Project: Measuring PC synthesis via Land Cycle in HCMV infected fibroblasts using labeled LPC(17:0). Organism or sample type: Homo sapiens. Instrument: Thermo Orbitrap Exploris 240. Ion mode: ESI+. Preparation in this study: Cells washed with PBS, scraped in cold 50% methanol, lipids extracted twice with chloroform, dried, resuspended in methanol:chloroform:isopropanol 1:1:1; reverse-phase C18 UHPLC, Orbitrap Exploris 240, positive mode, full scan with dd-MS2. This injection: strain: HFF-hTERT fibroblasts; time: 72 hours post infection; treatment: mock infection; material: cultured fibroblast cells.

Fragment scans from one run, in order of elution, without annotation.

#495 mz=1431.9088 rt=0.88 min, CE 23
{"mz_values": [354.2984,520.4658,647.7902,1040.5160,1272.3693],
 "intensity_values": [87.5,93.8,100.0,98.6,86.3]}

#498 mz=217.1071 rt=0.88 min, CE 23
{"mz_values": [95.1154,118.1251,131.0033,155.0702,202.0656,217.1072],
 "intensity_values": [13.7,13.8,16.5,27.8,28.1,100.0]}

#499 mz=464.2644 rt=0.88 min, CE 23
{"mz_values": [55.7338,60.1473,101.4020,152.7846,182.2610,202.0656,223.3973,329.4114],
 "intensity_values": [54.2,54.0,56.7,57.0,55.1,100.0,56.0,58.6]}

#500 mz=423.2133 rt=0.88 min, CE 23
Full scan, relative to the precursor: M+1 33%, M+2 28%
{"mz_values": [128.9780,153.8087,168.9568,231.2656,232.2748,276.7756],
 "intensity_values": [84.5,100.0,93.4,88.0,93.3,86.9]}

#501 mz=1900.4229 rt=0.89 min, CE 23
{"mz_values": [163.8386,267.2140,357.4632,392.5779,534.0069,753.1556,1494.1285],
 "intensity_values": [71.4,70.0,68.3,68.2,67.8,100.0,77.8]}

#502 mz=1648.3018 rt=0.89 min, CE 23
{"mz_values": [154.1498,183.5767,225.3781,234.2535,246.4537,256.1449,292.0274,311.4750,324.3360,361.9773,393.1782,599.4468,630.3066,941.9774,1119.7161,1360.0878],
 "intensity_values": [68.9,64.1,75.2,69.4,75.5,68.6,76.8,81.2,79.0,76.8,85.6,82.6,64.7,82.6,100.0,72.1]}

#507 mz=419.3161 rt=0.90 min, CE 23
{"mz_values": [70.9846,86.8976,87.9490,119.9190,125.0142,178.8494,268.1266],
 "intensity_values": [88.2,94.6,90.9,84.0,96.7,100.0,85.3]}

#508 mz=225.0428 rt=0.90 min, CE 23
{"mz_values": [75.9581,140.9087,202.1835,225.0432],
 "intensity_values": [24.5,24.9,27.9,100.0]}

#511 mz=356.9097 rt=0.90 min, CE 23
{"mz_values": [53.0362,53.8932,82.1184,89.0886,130.0940,271.8308,281.1592,286.0106,287.0056,333.3073],
 "intensity_values": [79.3,76.4,81.1,80.0,70.5,79.7,84.1,100.0,91.4,92.0]}

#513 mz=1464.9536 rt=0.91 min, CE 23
{"mz_values": [155.0735,441.5316,1053.3966,1272.4510],
 "intensity_values": [78.1,100.0,98.5,92.3]}

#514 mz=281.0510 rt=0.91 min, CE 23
{"mz_values": [114.0173,232.0795,281.0510],
 "intensity_values": [52.3,45.4,100.0]}

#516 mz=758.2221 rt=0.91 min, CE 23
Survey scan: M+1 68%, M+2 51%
{"mz_values": [107.9668,149.0450,167.0559,221.0847,225.0432,239.0945,243.9645,249.3079,253.2168,281.0511,299.0616,311.8907,341.0183,355.0698,359.0279,399.9213,415.0366,429.0884,476.3523,503.1064,594.2211,679.2392,758.2240],
 "intensity_values": [4.5,7.9,13.7,12.2,10.9,20.5,3.9,4.2,4.2,32.1,100.0,3.8,11.1,46.0,33.2,4.3,40.0,64.4,4.1,50.0,4.2,4.8,7.2]}
